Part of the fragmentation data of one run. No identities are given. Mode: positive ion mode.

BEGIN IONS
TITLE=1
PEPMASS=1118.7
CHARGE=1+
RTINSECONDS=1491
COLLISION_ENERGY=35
544.5 999
739.4 239
791.5 274
801.4 626
806.2 427
893.4 111
1045.2 813
1056.3 215
1100.8 470
1101.6 320
END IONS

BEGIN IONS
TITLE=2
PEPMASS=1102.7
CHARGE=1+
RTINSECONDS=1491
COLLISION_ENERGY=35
339.1 66
391.3 32
485.2 179
486.2 175
487.2 33
504.3 50
598.3 38
607.1 47
608.2 58
632.2 43
647.3 320
648.4 201
665.3 999
666.4 542
746.3 32
834.5 32
891.3 54
892.4 93
893.3 36
970.5 59
971.5 64
988.3 39
989.6 39
1043.4 132
1044.4 166
1074.5 33
1083.5 145
1084.5 389
END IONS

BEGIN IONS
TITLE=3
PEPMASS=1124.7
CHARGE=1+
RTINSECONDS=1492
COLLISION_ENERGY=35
994.6 63
995.6 76
1037.6 29
1038.8 44
1065.6 839
1066.6 999
1095.6 34
1096.7 43
1105.7 204
1106.6 253
END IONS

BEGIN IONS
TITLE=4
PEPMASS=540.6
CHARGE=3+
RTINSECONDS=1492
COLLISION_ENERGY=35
245.3 43
268.5 113
287.4 29
327.0 84
332.7 116
376.8 46
379.0 136
456.0 46
483.9 47
485.8 35
491.3 446
492.3 105
496.0 79
506.5 23
509.5 247
523.4 37
525.9 205
583.0 43
626.4 46
680.1 107
681.1 31
728.0 65
736.2 358
736.9 999
790.3 55
809.3 28
994.6 96
1061.4 42
END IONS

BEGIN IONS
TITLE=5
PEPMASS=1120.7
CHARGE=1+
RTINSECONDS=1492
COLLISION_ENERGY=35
342.0 340
573.5 409
654.8 118
722.5 153
765.8 325
811.2 109
863.4 173
868.5 449
869.5 98
875.0 418
878.1 207
878.9 336
879.6 246
890.1 303
918.4 186
931.4 255
990.2 101
1007.8 311
1010.1 304
1021.4 92
1029.6 105
1073.2 999
1078.1 150
1092.0 217
1092.8 303
1093.7 107
1102.4 624
1103.9 386
END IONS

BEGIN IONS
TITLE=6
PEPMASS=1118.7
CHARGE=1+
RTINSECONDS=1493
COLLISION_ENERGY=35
608.5 72
692.5 85
702.2 36
784.5 302
877.9 126
879.3 90
894.3 260
920.5 184
955.9 309
956.6 59
998.3 108
1094.5 999
1100.3 66
END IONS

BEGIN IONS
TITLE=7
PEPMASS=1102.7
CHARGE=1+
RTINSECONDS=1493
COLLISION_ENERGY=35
339.2 92
340.1 40
357.4 41
391.3 59
485.3 231
486.3 218
487.2 51
504.2 59
514.2 38
607.3 108
608.3 63
632.3 54
647.3 289
648.3 228
665.3 999
666.3 719
746.5 40
891.4 66
892.4 103
893.4 45
970.4 45
971.5 93
989.5 39
1043.4 130
1044.5 193
1074.8 51
1083.6 183
1084.7 409
END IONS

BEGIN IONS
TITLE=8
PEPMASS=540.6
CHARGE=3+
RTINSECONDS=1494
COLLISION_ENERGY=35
215.4 47
216.2 41
289.1 39
356.1 92
359.4 56
361.0 24
363.4 58
415.3 99
420.6 122
475.4 283
491.9 52
497.8 147
498.5 81
509.7 223
512.2 59
523.2 193
525.3 155
533.3 48
587.0 128
680.4 119
736.3 999
737.0 786
808.4 34
994.2 45
END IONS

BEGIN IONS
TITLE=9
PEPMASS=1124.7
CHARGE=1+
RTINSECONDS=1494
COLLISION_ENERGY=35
863.6 31
994.6 83
995.6 64
1037.7 36
1038.6 37
1065.7 999
1066.6 944
1095.7 35
1096.7 31
1105.7 222
1106.6 253
END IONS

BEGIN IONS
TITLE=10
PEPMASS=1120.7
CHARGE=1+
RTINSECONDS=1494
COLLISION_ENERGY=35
653.4 468
666.3 200
671.2 321
678.0 604
730.4 141
766.7 192
774.4 117
778.3 312
796.8 767
797.7 133
855.2 399
873.0 434
878.9 352
890.2 586
893.4 203
912.6 530
940.2 124
963.7 248
973.9 407
990.1 299
999.6 338
1002.6 538
1010.4 515
1053.8 193
1070.5 519
1077.6 330
1087.5 999
1093.7 356
END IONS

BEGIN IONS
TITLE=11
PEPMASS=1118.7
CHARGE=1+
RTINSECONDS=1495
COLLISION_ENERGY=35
667.3 108
721.2 73
748.0 186
817.3 299
894.1 999
894.8 291
945.8 158
956.5 213
997.2 952
1002.2 326
1041.9 355
1091.5 87
1100.4 510
1101.7 817
END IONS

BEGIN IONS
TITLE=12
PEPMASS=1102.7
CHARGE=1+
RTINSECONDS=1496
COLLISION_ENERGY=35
339.2 40
391.1 40
485.2 178
486.3 294
504.2 90
505.3 34
536.3 44
599.4 34
607.3 118
608.4 59
647.3 262
648.3 243
665.3 999
666.3 705
746.5 42
874.5 38
891.5 61
892.5 84
893.4 53
970.5 36
971.6 62
988.3 34
989.6 37
1043.3 73
1044.5 210
1074.6 54
1083.7 143
1084.6 373
END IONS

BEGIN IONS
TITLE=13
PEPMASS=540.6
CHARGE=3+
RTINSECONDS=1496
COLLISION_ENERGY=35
289.0 213
313.2 182
338.9 184
342.4 167
360.3 268
377.3 248
404.8 88
409.0 348
428.5 999
435.4 104
448.3 248
467.7 160
472.9 141
481.3 219
496.1 138
503.9 171
505.6 109
522.5 176
523.2 72
788.1 193
859.3 465
END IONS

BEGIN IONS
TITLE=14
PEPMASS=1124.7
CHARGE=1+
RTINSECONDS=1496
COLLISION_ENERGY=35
863.5 24
864.6 24
898.6 23
994.5 79
995.6 72
1037.7 32
1038.6 42
1065.7 958
1066.6 999
1095.7 38
1096.7 37
1105.6 213
1106.6 270
END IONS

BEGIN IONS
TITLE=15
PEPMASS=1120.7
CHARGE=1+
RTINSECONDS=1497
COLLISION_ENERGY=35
766.0 287
768.6 321
778.4 199
808.8 228
872.5 235
878.0 694
879.6 376
894.5 195
895.4 337
896.2 229
902.1 154
913.5 228
940.3 104
948.4 114
957.4 154
958.4 230
959.7 210
962.8 123
964.7 698
973.7 231
990.0 960
1000.1 453
1007.6 999
1010.4 685
1046.7 406
1076.0 144
1093.7 714
1102.5 248
END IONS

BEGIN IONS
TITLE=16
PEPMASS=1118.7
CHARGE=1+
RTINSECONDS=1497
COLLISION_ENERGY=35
380.5 48
394.3 129
445.4 193
476.3 114
609.2 235
675.6 109
685.5 171
690.6 50
789.5 94
823.9 159
827.7 39
878.6 72
893.0 53
894.3 999
905.8 189
938.3 677
956.2 230
997.5 174
1054.6 118
1086.1 343
1100.5 229
END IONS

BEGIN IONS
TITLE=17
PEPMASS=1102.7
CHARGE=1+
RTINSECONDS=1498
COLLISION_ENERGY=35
339.1 88
391.4 69
485.3 312
486.3 206
487.3 47
504.2 45
514.2 44
598.3 43
607.3 114
608.3 90
632.3 48
647.3 362
648.3 238
665.3 999
666.4 805
745.3 37
875.8 43
891.5 86
892.4 127
893.4 64
970.5 53
971.6 69
988.4 37
1043.6 155
1044.5 124
1073.6 56
1083.6 215
1084.6 408
END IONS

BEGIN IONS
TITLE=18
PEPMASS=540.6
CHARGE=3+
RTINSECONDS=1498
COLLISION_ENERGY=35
264.4 73
327.3 55
341.1 207
378.5 55
381.2 75
400.4 130
419.5 84
453.3 87
466.4 202
469.3 344
470.2 76
484.6 187
490.3 142
491.3 183
497.8 490
511.0 135
513.2 137
513.8 76
522.2 73
523.1 226
525.9 361
531.6 165
608.8 121
626.5 120
736.3 999
737.0 83
738.6 79
1221.5 74
END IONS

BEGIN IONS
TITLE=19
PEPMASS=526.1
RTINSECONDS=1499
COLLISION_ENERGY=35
160.0 999
221.1 31
256.2 20
307.1 64
367.0 24
378.9 21
397.0 41
451.0 32
494.2 46
495.0 31
END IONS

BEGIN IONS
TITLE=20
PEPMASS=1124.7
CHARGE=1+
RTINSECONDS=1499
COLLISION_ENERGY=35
864.5 22
898.6 20
994.6 52
995.6 66
1037.6 23
1038.7 35
1065.6 635
1066.6 999
1095.6 28
1096.7 37
1105.7 142
1106.7 253
END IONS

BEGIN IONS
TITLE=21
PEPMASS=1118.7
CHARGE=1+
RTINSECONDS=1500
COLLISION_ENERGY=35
358.0 182
555.1 173
701.6 368
794.3 179
868.5 63
884.4 301
894.2 999
938.2 206
971.4 251
1081.9 347
1082.6 91
1100.3 203
1101.3 118
END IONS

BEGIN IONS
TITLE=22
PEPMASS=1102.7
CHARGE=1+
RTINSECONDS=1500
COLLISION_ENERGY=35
339.1 52
372.2 30
391.2 50
485.3 238
486.3 162
504.4 43
536.3 32
598.4 34
607.2 103
608.2 61
632.4 29
647.3 266
648.3 133
665.3 999
666.3 459
712.5 30
834.4 42
891.5 108
892.5 109
893.3 37
970.5 41
971.5 64
988.4 30
1043.4 163
1044.5 101
1074.5 34
1083.6 185
1084.7 238
END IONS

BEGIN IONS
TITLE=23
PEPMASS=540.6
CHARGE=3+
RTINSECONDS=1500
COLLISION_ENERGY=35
187.2 276
268.0 133
327.2 149
341.0 119
343.2 248
384.0 151
394.0 366
402.2 320
408.4 398
411.2 184
419.5 255
465.1 268
482.4 347
488.7 461
491.2 852
497.1 334
505.7 235
508.3 164
509.5 442
512.2 266
522.3 999
523.3 859
811.4 418
END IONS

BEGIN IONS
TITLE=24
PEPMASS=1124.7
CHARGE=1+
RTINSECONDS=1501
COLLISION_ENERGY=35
863.5 22
864.6 21
994.6 61
995.6 69
1037.7 22
1038.7 29
1065.7 774
1066.6 999
1095.7 30
1096.7 40
1105.7 177
1106.7 266
END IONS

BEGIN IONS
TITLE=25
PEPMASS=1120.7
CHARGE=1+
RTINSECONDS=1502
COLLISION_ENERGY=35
351.4 89
586.1 148
623.9 98
666.0 85
678.0 147
686.7 99
741.8 211
835.0 127
851.5 282
863.4 166
878.0 611
890.1 211
908.3 88
922.7 171
956.1 94
969.7 78
982.5 599
990.0 999
1003.5 270
1010.5 352
1043.9 213
1049.5 114
1077.6 179
1082.7 146
1088.8 140
1092.3 222
1093.8 621
1101.8 317
END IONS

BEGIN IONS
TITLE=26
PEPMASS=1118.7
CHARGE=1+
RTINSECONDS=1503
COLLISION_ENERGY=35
376.9 426
531.4 116
643.3 286
673.8 101
703.6 147
811.0 281
878.2 183
894.3 644
956.4 519
1086.2 999
END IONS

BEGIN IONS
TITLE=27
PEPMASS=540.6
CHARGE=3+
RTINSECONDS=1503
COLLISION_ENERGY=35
221.1 312
257.4 392
310.1 665
330.7 289
358.1 170
372.4 92
378.2 299
411.2 892
419.2 382
427.4 550
439.2 396
448.8 612
459.0 632
470.8 650
472.2 197
474.9 383
480.9 579
486.2 209
491.1 401
496.0 109
497.4 241
522.2 708
532.4 999
555.2 180
736.4 753
END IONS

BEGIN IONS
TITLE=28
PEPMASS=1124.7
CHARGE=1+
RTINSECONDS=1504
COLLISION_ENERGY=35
863.4 24
994.6 62
995.6 76
1037.7 36
1038.7 39
1065.6 707
1066.6 999
1095.6 28
1096.7 40
1105.7 176
1106.6 225
END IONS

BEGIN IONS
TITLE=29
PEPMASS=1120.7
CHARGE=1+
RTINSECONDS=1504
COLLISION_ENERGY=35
317.3 169
433.9 230
523.6 151
566.1 165
633.4 169
741.3 313
765.4 330
778.2 307
790.1 167
796.1 436
860.3 212
882.6 263
890.1 277
890.7 332
958.5 447
962.6 315
964.5 183
969.6 187
989.9 999
1005.7 175
1007.6 202
1010.9 244
1039.6 319
1086.4 300
1088.5 596
1090.0 179
1093.9 423
1102.0 274
END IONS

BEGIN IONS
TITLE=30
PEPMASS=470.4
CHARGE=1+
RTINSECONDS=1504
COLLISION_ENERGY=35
261.3 92
287.1 174
315.2 468
322.1 131
325.9 201
336.1 124
341.1 130
350.1 92
353.5 82
379.0 79
381.1 92
381.8 85
388.3 197
395.4 292
411.0 466
414.2 460
426.0 133
429.2 345
433.9 165
435.5 134
439.8 341
450.5 100
451.8 999
452.5 188
453.2 109
454.2 162
458.9 559
460.3 83
END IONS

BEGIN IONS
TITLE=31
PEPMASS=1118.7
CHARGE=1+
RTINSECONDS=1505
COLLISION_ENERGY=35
337.4 136
340.5 999
469.2 158
563.2 470
686.5 228
762.2 338
766.0 86
874.0 235
904.5 470
918.2 933
938.8 103
956.2 205
962.7 413
979.7 147
1036.4 416
1052.2 370
1059.3 560
1064.4 170
1084.4 125
1096.7 726
1097.4 847
END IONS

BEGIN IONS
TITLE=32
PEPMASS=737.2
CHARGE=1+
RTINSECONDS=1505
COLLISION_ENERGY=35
207.2 143
351.0 100
369.0 999
END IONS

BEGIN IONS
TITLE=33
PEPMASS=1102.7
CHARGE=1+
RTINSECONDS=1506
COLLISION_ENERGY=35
339.1 70
391.3 40
485.3 218
486.3 187
487.4 28
504.3 45
607.2 77
608.3 44
633.4 33
647.3 321
648.3 185
665.3 999
666.3 596
730.4 27
874.3 37
875.4 29
891.5 67
892.4 118
893.4 42
970.4 52
971.5 45
988.5 33
989.5 41
1043.4 94
1044.4 193
1074.6 40
1083.6 166
1084.7 319
END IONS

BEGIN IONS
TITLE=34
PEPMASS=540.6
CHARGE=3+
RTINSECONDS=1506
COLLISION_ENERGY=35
177.3 621
327.5 149
376.2 198
379.0 95
409.6 464
414.8 108
427.1 307
428.2 591
433.6 269
439.5 122
453.3 415
456.2 171
486.9 281
496.2 156
510.6 81
513.7 718
522.3 999
523.1 88
525.9 219
736.6 456
745.1 433
END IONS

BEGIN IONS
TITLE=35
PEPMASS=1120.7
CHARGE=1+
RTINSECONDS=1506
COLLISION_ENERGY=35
475.1 125
649.6 60
654.1 71
669.6 126
739.5 58
757.6 83
765.6 161
778.2 188
786.4 96
819.7 72
890.1 221
897.6 45
932.7 72
946.3 76
948.6 130
958.3 240
972.5 57
973.3 85
989.9 999
994.8 62
1007.8 190
1010.8 249
1025.7 65
1062.7 149
1070.9 600
1084.4 56
1085.3 121
1093.8 621
END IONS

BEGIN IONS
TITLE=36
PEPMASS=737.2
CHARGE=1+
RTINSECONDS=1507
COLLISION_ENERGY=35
207.1 133
351.0 119
369.0 999
END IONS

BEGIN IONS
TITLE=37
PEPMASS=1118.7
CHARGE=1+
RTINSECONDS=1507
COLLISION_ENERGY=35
394.1 193
542.1 243
684.6 160
731.2 480
747.9 787
821.8 604
908.1 287
925.1 999
938.4 201
956.2 385
1027.6 202
1032.5 631
1100.1 185
END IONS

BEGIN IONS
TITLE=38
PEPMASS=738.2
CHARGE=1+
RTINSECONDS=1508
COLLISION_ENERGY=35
207.2 93
208.1 69
351.2 120
352.1 125
369.1 999
370.1 954
403.0 30
576.1 26
646.4 58
681.4 54
684.4 46
720.4 24
END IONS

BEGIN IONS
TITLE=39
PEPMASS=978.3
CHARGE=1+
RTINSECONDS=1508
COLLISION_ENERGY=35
341.2 153
369.2 78
400.0 249
514.0 131
576.1 162
597.6 204
634.5 344
653.1 275
713.3 586
721.9 87
723.6 999
737.0 123
816.2 301
846.6 258
934.5 712
949.4 160
960.8 250
END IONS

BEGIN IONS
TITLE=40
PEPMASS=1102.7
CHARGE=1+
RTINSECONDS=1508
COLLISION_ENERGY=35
339.3 47
357.3 43
391.2 90
485.2 334
486.3 251
487.1 47
504.2 76
535.9 36
598.3 36
599.3 32
607.2 58
608.3 125
632.3 36
647.2 260
648.4 308
665.3 999
666.3 944
746.4 49
891.4 68
892.3 214
893.3 69
971.4 71
989.2 38
1043.5 122
1044.5 237
1074.4 42
1083.6 149
1084.6 390
END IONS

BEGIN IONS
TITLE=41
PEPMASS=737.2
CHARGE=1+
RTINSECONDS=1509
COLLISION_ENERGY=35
207.2 132
351.0 114
369.0 999
END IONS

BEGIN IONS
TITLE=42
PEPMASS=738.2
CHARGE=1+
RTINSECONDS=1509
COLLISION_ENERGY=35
207.0 101
208.2 68
334.6 35
351.3 36
352.1 94
369.1 999
370.1 818
566.1 23
576.6 20
710.4 42
END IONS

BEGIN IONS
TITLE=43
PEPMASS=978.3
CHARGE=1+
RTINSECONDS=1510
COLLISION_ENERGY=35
323.2 136
355.4 227
388.0 129
393.2 251
451.3 117
531.1 238
635.1 214
659.6 238
669.1 239
693.5 223
738.2 90
751.4 248
779.5 159
786.0 244
796.3 144
802.9 269
815.1 999
816.3 141
821.6 183
844.5 266
860.2 217
866.7 300
888.5 101
902.8 129
915.6 469
946.4 459
960.0 677
961.3 337
END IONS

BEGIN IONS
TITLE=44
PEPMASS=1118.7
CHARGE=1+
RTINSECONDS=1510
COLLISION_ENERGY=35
345.2 363
629.9 118
739.6 167
814.0 185
860.4 100
937.9 534
955.9 701
956.5 999
988.2 187
1076.8 273
END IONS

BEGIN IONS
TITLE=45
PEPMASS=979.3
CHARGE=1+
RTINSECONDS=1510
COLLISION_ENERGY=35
368.8 450
552.4 595
670.2 257
726.6 410
737.2 593
738.5 323
742.3 201
767.2 203
780.1 292
810.3 271
815.4 660
882.8 626
897.2 154
908.1 540
915.6 609
942.4 195
943.7 586
947.1 600
960.9 999
END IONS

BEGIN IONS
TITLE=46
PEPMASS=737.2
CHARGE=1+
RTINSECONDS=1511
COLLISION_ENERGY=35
207.1 113
351.1 156
369.0 999
END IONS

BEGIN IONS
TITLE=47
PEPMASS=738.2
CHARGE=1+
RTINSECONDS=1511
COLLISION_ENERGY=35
207.0 157
208.2 69
291.2 67
316.0 24
351.2 132
352.2 125
369.1 883
370.1 999
END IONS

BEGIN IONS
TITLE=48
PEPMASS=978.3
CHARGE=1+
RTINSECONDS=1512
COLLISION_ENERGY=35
360.8 145
369.2 826
460.6 200
583.3 76
653.3 154
736.0 114
737.0 715
744.3 68
748.7 179
776.2 59
785.7 104
816.1 257
837.1 505
846.2 409
900.4 120
924.4 288
945.6 125
949.8 281
953.6 999
959.2 179
960.7 67
END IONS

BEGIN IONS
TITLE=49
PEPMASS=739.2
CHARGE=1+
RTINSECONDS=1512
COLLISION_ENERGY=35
207.2 74
208.3 37
224.9 46
263.3 22
351.2 29
352.1 45
353.2 57
369.0 999
370.1 704
371.2 658
375.1 47
422.1 22
431.3 46
559.0 48
610.1 21
665.3 46
677.5 31
721.6 50
724.1 64
END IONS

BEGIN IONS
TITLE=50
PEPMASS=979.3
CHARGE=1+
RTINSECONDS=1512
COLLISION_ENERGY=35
370.2 181
371.1 98
477.3 136
548.2 141
565.3 320
582.2 295
589.0 123
615.2 147
636.0 89
651.0 470
704.4 190
719.5 448
736.8 476
738.1 108
764.5 551
768.9 300
781.4 215
799.2 84
817.4 245
843.0 402
848.8 238
880.3 126
911.2 494
942.0 103
943.0 113
951.3 657
960.7 158
961.6 999
END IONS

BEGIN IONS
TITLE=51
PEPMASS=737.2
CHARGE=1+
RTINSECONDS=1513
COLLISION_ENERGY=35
207.2 134
351.1 153
369.0 999
END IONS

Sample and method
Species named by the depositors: Brassica oleracea var. capitata
Acquired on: LTQ-FT (Thermo Fisher Scientific)
This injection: cultivar: YR Seisyun; treatment: 0t compost; organism: Brassica oleracea var. capitata
Data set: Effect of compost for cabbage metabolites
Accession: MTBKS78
